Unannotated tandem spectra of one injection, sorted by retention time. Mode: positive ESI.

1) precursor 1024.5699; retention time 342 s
{"m_z": [191.0707,251.1796,286.1066,300.1575,311.2345,326.1380,331.0811,344.1495,362.1614,375.3025,376.3086,377.3200,378.3209,394.3198,395.3308,396.3340,413.0864,441.0806,492.1281,550.1660,551.1620,568.1815,569.1797,576.1480,594.1613,595.1647,612.1708,613.1770], "i": [10,27,39,12,20,20,46,31,15,30,12,90,22,15,65,24,33,19,13,18,10,100,45,27,54,13,50,14]}

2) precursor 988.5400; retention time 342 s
{"m_z": [135.0518,180.0631,253.1940,268.1765,344.1551,373.2036,375.3015,376.2987,376.3203,377.3195,394.3208,395.3316,415.1005,464.1342,497.2849,502.1465,504.1470,532.2314,548.1696,576.3011,594.1614,595.1509,595.1837,596.1514,650.7476,969.5637,971.4625,988.5328], "i": [9,24,7,9,13,13,27,13,9,25,17,9,8,8,29,11,7,12,9,13,100,22,10,10,9,9,9,39]}

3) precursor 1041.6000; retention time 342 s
{"m_z": [125.1273,375.3035,376.3040,377.3248,394.3275,395.3310,441.0786,480.1295,536.0781,546.1264,564.1423,565.1526,576.1418,584.1814,585.1877,592.1437,593.1456,594.1577,610.1591,612.1597,632.1386,648.1691,649.1610,650.1473,650.2037,665.2668,1022.6125,1041.6002], "i": [4,9,3,8,6,7,3,9,49,4,5,5,3,4,3,15,22,8,6,6,37,8,8,100,4,3,3,5]}

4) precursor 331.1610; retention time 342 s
{"m_z": [161.0622,223.0547,227.0486,243.0504,246.0968,248.1153,249.0276,265.1923,273.2191,273.7246,288.0844,289.0772,289.0959,291.0930,292.0788,292.0937,293.0823,303.0905,315.1444,315.2067,329.1186], "i": [11,10,9,10,10,24,9,11,100,48,10,9,14,22,12,12,10,11,11,18,22]}

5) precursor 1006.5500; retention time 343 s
{"m_z": [154.0862,191.0704,243.1031,251.1797,253.1949,269.1887,286.1066,300.1600,311.2379,326.1374,331.0811,344.1482,362.1585,375.3034,376.3100,377.3204,378.3225,394.3234,395.3289,396.3316,492.1296,550.1697,568.1811,569.1799,576.1483,594.1602,595.1644,612.1700], "i": [13,11,14,18,11,10,50,14,11,16,45,24,16,32,11,68,21,15,54,14,12,21,100,35,22,41,15,25]}

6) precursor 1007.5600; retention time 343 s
{"m_z": [154.0862,231.0659,243.1000,251.1796,286.1073,287.1105,300.1584,326.1392,331.0810,344.1488,362.1599,375.3059,376.3062,377.3196,378.3220,394.3251,395.3299,396.3306,492.1291,550.1692,568.1806,569.1805,570.1860,576.1492,594.1606,595.1624,612.1709,613.1725], "i": [17,14,16,18,58,12,11,18,44,25,16,38,14,77,27,12,58,19,14,21,100,44,12,19,45,16,25,11]}

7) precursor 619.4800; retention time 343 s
{"m_z": [247.1810,248.1818,268.1826,283.0991,375.2977,377.3203,394.3206,395.3289,414.3286,442.3082,488.2503,494.3558,505.2720,520.0768,527.4828,533.2481,533.2684,538.2365,577.2788,578.2769,579.2719,580.2527,590.4216,601.3181,602.3668,602.5243,604.4521,619.4832], "i": [1,1,1,1,1,1,1,1,1,1,1,1,1,1,1,1,1,1,1,1,1,1,1,1,1,1,1,100]}

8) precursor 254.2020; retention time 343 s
{"m_z": [97.0620,100.0775,109.1030,121.1030,125.0976,135.1187,137.1343,143.0779,149.1322,156.1370,163.1523,183.1209,195.1138,197.0918,197.1304,209.1250,213.0949,214.0205,214.1688,217.0925,219.2105,220.2083,235.1501,237.1232,237.1649,237.2211,238.2267,239.1445], "i": [16,14,29,19,16,24,17,17,53,14,32,27,22,15,29,14,15,22,15,16,100,17,19,17,54,67,29,22]}

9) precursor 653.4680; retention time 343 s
{"m_z": [184.0753,248.0914,353.1551,456.2735,494.2691,521.0693,522.0689,523.0701,538.1020,552.1068,591.1394,591.1618,592.1495,593.1540,595.3881,609.1547,610.1569,634.1584,634.3564,635.3629,635.4344,636.5837,637.4241,638.4512,639.4577,653.4670], "i": [1,4,1,1,1,9,4,1,1,1,3,3,3,1,1,4,3,1,1,1,1,1,1,1,1,100]}

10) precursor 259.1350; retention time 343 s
{"m_z": [93.0678,133.1007,145.1026,159.1132,161.0505,176.0028,179.0108,179.0345,189.1298,196.1125,202.1079,203.1198,207.1178,217.0914,218.0437,218.1164,219.1215,220.0044,221.0434,221.1344,243.1090,244.1232,246.1393], "i": [68,48,73,92,58,41,38,49,52,43,84,39,38,39,39,38,63,100,45,74,62,70,46]}

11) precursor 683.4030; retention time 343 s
{"m_z": [234.0698,247.1482,325.1743,332.1432,341.0182,342.0141,343.0749,350.1855,355.0716,360.2954,429.0775,437.2510,455.2613,456.2682,459.3457,503.2165,503.5280,566.3532,576.5261,623.3854,624.3735,626.3854,645.2917,665.3967,667.4022,667.4261,668.2917,683.3958], "i": [2,2,2,2,2,2,2,6,3,2,3,6,7,4,3,30,2,2,2,3,2,2,2,2,3,2,2,100]}

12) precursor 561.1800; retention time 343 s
{"m_z": [157.1084,175.0786,219.0559,263.0533,292.2673,295.1473,327.2316,375.3036,394.3184,395.2459,403.2348,421.1297,461.2730,476.2379,479.2465,487.3262,513.2955,513.3521,517.2572,520.2291,521.2906,522.2993,523.3010,531.3586,532.3582,543.2482,545.2540,546.2616], "i": [10,9,9,32,19,9,12,12,10,8,10,15,8,13,9,41,9,28,48,20,24,12,21,100,16,8,63,33]}

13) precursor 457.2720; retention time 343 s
{"m_z": [235.1906,265.1603,283.1699,284.1713,301.1729,302.1890,316.1977,331.2602,369.2786,379.3034,380.2995,395.2959,397.3091,407.2950,408.2934,415.2892,421.3117,423.2883,425.3051,426.3069,427.3104,429.3071,431.3271,439.2831,439.3217,440.3225,441.3065,442.3098], "i": [4,7,16,3,6,3,4,5,9,6,5,4,7,43,16,4,6,5,100,26,4,4,16,8,16,4,10,4]}

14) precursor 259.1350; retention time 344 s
{"m_z": [81.0689,85.0185,119.0827,145.0993,147.0816,149.0990,152.0717,173.1311,177.0155,202.0486,203.0878,205.0838,219.0588,219.1195,220.0552,220.1057,235.1046,241.1193,241.1363,243.1346,243.2061,245.1316,246.1153,248.1567], "i": [43,41,43,39,65,49,39,38,68,39,49,89,73,44,91,77,48,47,70,37,86,100,54,39]}

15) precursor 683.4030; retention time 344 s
{"m_z": [184.0743,307.1283,309.1435,315.1707,350.1884,367.2804,417.2997,429.0976,437.2371,437.2651,453.2962,455.2365,455.2581,466.2516,503.2206,599.2971,613.4378,616.2638,622.4841,623.3672,623.4640,650.3832,665.5269,666.3414,666.4489,667.4161,668.3732,683.3974], "i": [3,5,3,2,3,3,3,2,5,5,3,3,13,2,14,3,2,2,3,6,5,3,4,3,3,5,3,100]}

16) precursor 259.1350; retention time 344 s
{"m_z": [136.9867,147.1130,157.1005,177.0734,189.1094,198.1359,199.1097,205.0426,207.1162,216.0113,218.0159,219.0599,222.0525,234.1331,235.1498,241.1203,241.1393,243.1184,244.1221,244.2001,245.1319,246.1360,247.1497,259.1364], "i": [6,7,6,6,8,6,7,6,9,7,6,7,8,9,9,14,10,16,10,6,8,12,9,100]}

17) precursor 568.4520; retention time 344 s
{"m_z": [123.1171,311.2946,312.2977,328.3213,368.3558,369.3559,370.3584,394.3676], "i": [7,15,3,3,100,37,5,6]}

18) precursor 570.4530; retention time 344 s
{"m_z": [123.1172,311.2947,312.2974,368.3520,369.3557,370.3581,395.3705,568.4573], "i": [4,7,9,46,100,15,4,2]}

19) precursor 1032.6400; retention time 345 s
{"m_z": [389.1779,390.1830,437.2492,557.2917,605.3647,617.3133,618.3146,636.1902,637.1907,665.3866,666.3905,803.4376,804.4392,869.5240,971.5565,972.5577], "i": [57,8,12,10,16,100,28,13,16,46,15,54,22,9,23,15]}

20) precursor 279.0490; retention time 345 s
{"m_z": [201.0461,242.2479,263.1432,265.1579], "i": [17,100,2,2]}

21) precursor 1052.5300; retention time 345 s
{"m_z": [154.0751,211.1465,268.1857,376.3108,377.3270,393.3090,393.3279,394.3223,413.2198,552.1540,562.1422,566.1746,568.1749,569.1838,576.1464,580.1442,584.1777,592.1310,592.1574,593.1449,594.1575,607.2277,612.1726,613.1791,640.1220,669.0958,1035.6063,1050.5149], "i": [26,27,20,21,35,35,25,65,21,24,66,35,27,24,24,20,100,28,68,25,38,21,35,21,43,24,28,22]}

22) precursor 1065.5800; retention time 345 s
{"m_z": [181.0515,279.0000,280.9904,303.0758,305.0655,319.0706,321.0882,345.0837,411.1747,471.1785,471.2025,575.2603,597.3000,639.2986,651.2401,653.2495,657.3230,670.1538,675.3218,699.3251,700.3140,819.3745,837.3740,838.3788,839.3857,885.4486,886.4471,1006.5087], "i": [16,100,17,24,11,16,22,14,13,14,23,12,15,25,17,17,16,25,12,23,13,11,51,13,13,13,16,12]}

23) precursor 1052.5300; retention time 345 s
{"m_z": [109.0994,229.1555,229.1658,268.1824,351.2849,375.3049,377.3246,393.3108,394.3265,395.3280,441.0810,467.3074,562.1354,577.2792,582.1514,584.1758,592.1470,594.1575,606.3051,607.2992,609.2271,610.1528,612.1735,658.2230,862.3864,863.4297,968.4496,974.4703], "i": [21,41,25,31,20,27,86,62,25,66,19,20,51,25,26,84,100,24,21,20,21,52,53,19,21,20,30,21]}

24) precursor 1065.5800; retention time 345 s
{"m_z": [200.9737,218.9809,279.0002,303.0779,319.0654,375.2932,471.1953,473.1706,556.1121,575.2467,575.2795,594.3564,626.1870,639.3107,651.2521,668.1866,669.1491,669.1895,670.1738,837.3743,838.3812,839.3699,845.8517,885.4412,886.4465,887.4477,1048.4807,1065.5844], "i": [25,19,100,23,19,35,33,24,24,24,36,17,29,18,39,23,54,21,60,56,32,18,17,31,20,34,22,21]}

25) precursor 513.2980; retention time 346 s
{"m_z": [385.2346,386.2390,391.2996,471.3116,481.2954], "i": [100,30,16,17,23]}

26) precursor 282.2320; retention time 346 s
{"m_z": [242.2480,243.2509], "i": [100,17]}

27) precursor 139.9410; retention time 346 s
{"m_z": [79.0198,98.9619,99.9570,100.9575,101.9571,102.0147,113.0401,114.0405,115.0559,116.0558,123.0490,127.0584,128.0624,129.0640,129.0726], "i": [6,93,9,63,4,4,13,9,100,11,5,4,53,3,8]}

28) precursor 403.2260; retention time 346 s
{"m_z": [171.0788,213.1613,241.1184,245.1331,249.1629,258.1761,265.1598,272.1476,279.1397,279.1733,280.1479,283.1750,291.1768,300.1434,314.1599,329.2252,335.1987,348.1190,361.2533,361.2886,371.2296,373.2837,377.2814,387.2644,389.0252,389.2838,391.2529,403.2212], "i": [30,31,26,32,39,86,47,33,40,28,63,28,29,97,30,70,27,26,27,45,37,46,48,45,29,100,35,47]}

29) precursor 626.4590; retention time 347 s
{"m_z": [209.0997,255.1136,256.0988,277.2111,285.2152,329.1350,354.6900,359.2749,368.3524,368.3673,369.3485,375.2225,385.1857,423.2714,455.2772,464.3004,467.2105,547.2554,554.1553,585.3201,588.2822,594.3425,608.3817,610.3223,610.3698,612.3663,626.4608], "i": [6,6,8,6,6,7,6,5,49,14,10,5,7,6,7,8,8,16,5,7,8,8,6,5,10,5,100]}

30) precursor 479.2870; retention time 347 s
{"m_z": [185.1320,315.2336,318.1673,332.1437,353.2090,375.3130,395.2766,399.1914,400.1315,420.2949,432.1991,437.2211,437.2963,438.2076,438.2356,439.2168,440.0455,440.2365,441.1993,441.3487,448.3621,461.3011,462.2686,462.3232,463.3086,464.3119,465.2954], "i": [10,9,9,8,11,9,8,10,11,9,12,13,8,13,12,20,9,9,34,11,10,10,9,13,13,17,100]}

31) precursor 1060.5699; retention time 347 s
{"m_z": [521.0807,633.1382,634.1538,635.1498,664.1616,666.1786,667.1817,668.1352,668.1782,668.2032], "i": [3,3,15,7,3,100,37,7,7,3]}

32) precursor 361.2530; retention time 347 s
{"m_z": [181.1025,183.1215,195.0551,195.1158,196.0598,199.1442,223.1501,235.1483,236.1571,237.1630,238.1630,238.1774,251.1174,251.1775,252.1227,267.2157,269.1278,277.1966,279.1127,279.2082,280.1159,293.2264,296.1382,297.1262,332.2972,346.1971,347.1945], "i": [2,3,41,4,2,2,2,8,4,8,3,2,67,2,6,2,18,3,100,4,12,3,11,6,2,6,3]}

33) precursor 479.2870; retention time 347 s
{"m_z": [251.1285,291.2000,315.1761,320.2598,353.2068,366.1511,366.1737,367.1539,382.3663,400.1779,402.2811,421.2748,437.3167,439.1702,439.2472,439.2704,441.1992,441.2308,445.3035,452.3460,452.7663,460.3217,462.2947,463.2581,463.2930,464.3016,465.3019,473.1314], "i": [38,37,51,69,52,43,40,62,63,43,38,85,39,49,37,44,79,41,73,83,42,68,92,39,40,65,100,48]}

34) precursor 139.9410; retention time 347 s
{"m_z": [57.9369,82.0327,91.0565,97.9511,98.9596,99.9687,100.9580,101.0431,107.0421,107.0548,111.0697,113.0402,114.0412,115.0547,115.1355,115.9776,116.0545,116.9742,118.9675,128.0609,129.9489], "i": [5,6,6,3,65,6,47,13,5,14,3,5,6,100,9,4,19,3,10,52,6]}

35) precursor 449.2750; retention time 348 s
{"m_z": [311.2940,328.3217,409.1900,410.1839,431.2912], "i": [84,100,97,22,23]}

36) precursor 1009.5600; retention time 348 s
{"m_z": [140.0704,375.3055,376.3076,377.0667,377.3190,378.3246,379.0799,394.3228,395.0751,395.3289,423.0707,424.0722,478.1153,516.1278,534.1390,544.1240,552.1508,562.1349,563.1380,580.1447,581.1493,616.1393,920.4377,921.4377,938.4468,939.4500,940.4545,956.4611], "i": [9,12,6,4,14,5,6,11,10,16,15,4,4,11,11,8,8,100,28,22,7,6,5,4,28,17,4,5]}

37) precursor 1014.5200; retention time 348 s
{"m_z": [520.0850,521.0894,522.0919,602.1272,603.1317,620.1381,621.1414,622.1430], "i": [59,14,2,14,4,100,29,6]}

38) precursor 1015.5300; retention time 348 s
{"m_z": [520.0859,521.0887,522.0896,602.1284,603.1315,620.1382,621.1411,622.1445], "i": [68,20,3,17,5,100,35,9]}

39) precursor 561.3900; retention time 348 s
{"m_z": [135.0464,140.0702,199.1487,230.1209,244.1835,249.1643,250.1678,268.1829,269.1900,314.2622,323.0925,361.2879,362.2917,375.3045,376.3094,377.0728,377.3232,379.1781,379.2985,393.3124,394.3218,395.0789,395.3264,435.2639,476.1022,477.3153,521.2866,545.3860], "i": [4,4,4,3,5,4,6,17,5,7,4,12,3,100,31,3,7,3,5,3,52,7,17,4,3,10,4,4]}

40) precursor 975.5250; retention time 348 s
{"m_z": [140.0706,166.0502,208.0587,248.0923,268.1847,274.1060,276.0783,276.0904,291.1104,323.0870,327.0848,351.0847,369.0948,375.3043,376.3079,377.3215,394.3206,395.0762,395.3248,415.0982,423.0692,516.1287,534.1409,562.1348,563.1345,580.1448,581.1494,582.1469], "i": [27,55,20,10,10,15,11,14,28,12,28,18,18,28,16,23,26,18,16,19,16,19,25,46,19,100,34,10]}

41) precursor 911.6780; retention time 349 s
{"m_z": [169.1285,184.0746,271.2419,283.1732,377.3229,431.2917,437.1890,445.3004,449.2802,449.3073,450.2957,450.3204,451.3070,451.3406,453.2784,467.3046,467.3341,468.3405,475.3209,483.3060,484.3236,485.2336,617.3691,675.7509,692.2797,771.4979,879.4058,892.4431], "i": [9,13,8,8,14,8,12,8,8,40,31,27,21,47,12,14,100,17,11,14,12,8,11,9,8,8,23,10]}

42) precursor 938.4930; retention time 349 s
{"m_z": [135.0415,140.0706,235.1504,247.1496,373.2920,407.2932,427.2948,477.2676,479.2761,479.3166,481.2855,481.3614,483.3090,484.2946,484.3156,485.3239,511.3164,535.3160,683.3511,810.3914,814.3204,836.4233,892.4391,893.4521,894.4445,920.4043,920.4432,921.4305], "i": [9,7,8,18,8,7,11,20,23,30,10,10,100,10,16,7,9,8,28,7,12,7,25,10,7,10,11,12]}

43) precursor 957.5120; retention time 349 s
{"m_z": [337.2623,375.3055,377.3180,395.0719,427.3010,428.3055,432.3007,445.3112,467.3337,483.3065,484.3146,493.3136,495.3612,496.3680,497.2830,497.3307,498.3328,499.2854,511.3212,562.1418,892.4430,893.4485,920.4373,921.4394,922.4353,938.4410,939.4493,940.4360], "i": [6,9,7,7,19,8,7,7,6,33,17,8,22,13,14,100,34,15,10,8,7,6,13,21,6,20,15,9]}

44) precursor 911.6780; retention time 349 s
{"m_z": [145.1048,173.1224,199.0720,199.1471,231.1342,364.2735,379.3314,391.3014,449.3005,450.3057,451.2892,451.3152,451.3444,454.2834,467.3348,468.3376,483.3066,484.2481,484.3093,485.3101,505.2239,519.2758,535.2609,555.2192,676.2879,861.3936,879.4141,909.6382], "i": [11,9,10,11,9,10,13,10,50,100,16,12,18,11,21,10,28,9,40,9,9,9,9,13,9,11,32,11]}

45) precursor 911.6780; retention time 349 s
{"m_z": [149.1019,197.1295,327.1293,373.2848,379.3163,379.3431,391.3029,411.2847,449.3015,450.3057,451.3168,451.3453,452.3396,467.3303,468.1399,468.3423,483.2879,483.3099,484.3097,485.3097,535.1905,536.3130,807.4766,861.4418,878.4509,879.4043,892.4453,895.4395], "i": [11,10,12,21,14,13,10,11,79,82,15,17,15,100,10,19,20,21,24,10,11,12,13,14,11,22,11,11]}

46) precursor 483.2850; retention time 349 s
{"m_z": [163.0740,241.1215,245.2014,255.1717,256.1424,283.1674,301.1372,309.2207,310.2212,311.1963,325.2176,326.2234,395.2138,396.2231,423.2513,424.2531,425.2546,437.3007,438.3081,443.2264,443.2567,444.2474,445.2594,451.2627,451.2873,465.2993,466.3048,467.3060], "i": [22,3,3,3,3,6,8,17,3,3,13,4,6,4,58,21,3,44,16,3,17,42,18,3,10,100,52,11]}

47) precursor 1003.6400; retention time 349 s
{"m_z": [371.1676,573.2858,574.2913,575.3016,576.3110,799.4471,800.4495,801.4341,802.4329,803.4382,804.4382,887.4584,888.4658,942.5435,943.5563,944.5651,1001.5644], "i": [19,38,31,100,25,26,25,17,13,36,10,10,30,16,46,17,81]}

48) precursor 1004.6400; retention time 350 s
{"m_z": [323.1410,371.1674,566.1639,574.2921,575.3026,576.3049,612.1703,799.4451,800.4443,803.4305,804.4432,943.5584,944.5753,1002.5626], "i": [7,14,12,7,100,20,14,16,10,29,7,34,8,66]}

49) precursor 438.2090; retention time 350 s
{"m_z": [171.0844,191.1048,195.0564,251.1187,252.1183,269.1269,273.1944,279.1120,280.1156,281.1515,283.1752,297.1259,363.2670,364.2014,365.2054,377.2855,381.2747,383.3428,395.2951,399.3585,405.2789,409.2744,410.2773,411.2944,411.3390,413.3044,421.3108,423.2883], "i": [5,6,19,46,6,9,16,89,17,15,4,6,25,100,26,9,6,5,36,8,23,25,11,5,11,17,4,31]}

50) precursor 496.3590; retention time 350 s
{"m_z": [181.0413,184.0741,236.1481,311.2953,315.1693,325.2104,331.2584,368.3212,368.3553,369.3557,371.2560,404.2813,459.2506,465.2812,471.3562,477.2900,478.2952,478.3297,479.2957,480.3207,480.3642,480.3845,481.3119,481.3533,481.3822], "i": [9,13,35,14,10,11,12,11,100,21,11,10,41,11,10,10,14,12,17,9,50,20,11,19,10]}

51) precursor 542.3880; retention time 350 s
{"m_z": [260.1475,278.1561,290.1796,358.1570,369.2078,414.2942,415.3038,416.3117,431.3242,441.3140,444.2571,447.3314,459.3215,461.2310,465.3016,481.3664,482.3158,500.3926,501.2268,502.2557,503.2811,505.2948,511.3072,512.3224,526.3445,526.3845,527.3379,527.3895], "i": [24,43,33,9,13,12,10,30,9,15,9,11,18,12,11,10,17,16,10,14,15,100,12,10,12,16,10,10]}

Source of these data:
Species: Lecanicillium psalliotae
Instrument: Xevo TQ MS
Study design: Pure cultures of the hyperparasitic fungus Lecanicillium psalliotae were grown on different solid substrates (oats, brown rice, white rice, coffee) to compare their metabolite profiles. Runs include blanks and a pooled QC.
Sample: medium: brown rice; strain: H35
Project: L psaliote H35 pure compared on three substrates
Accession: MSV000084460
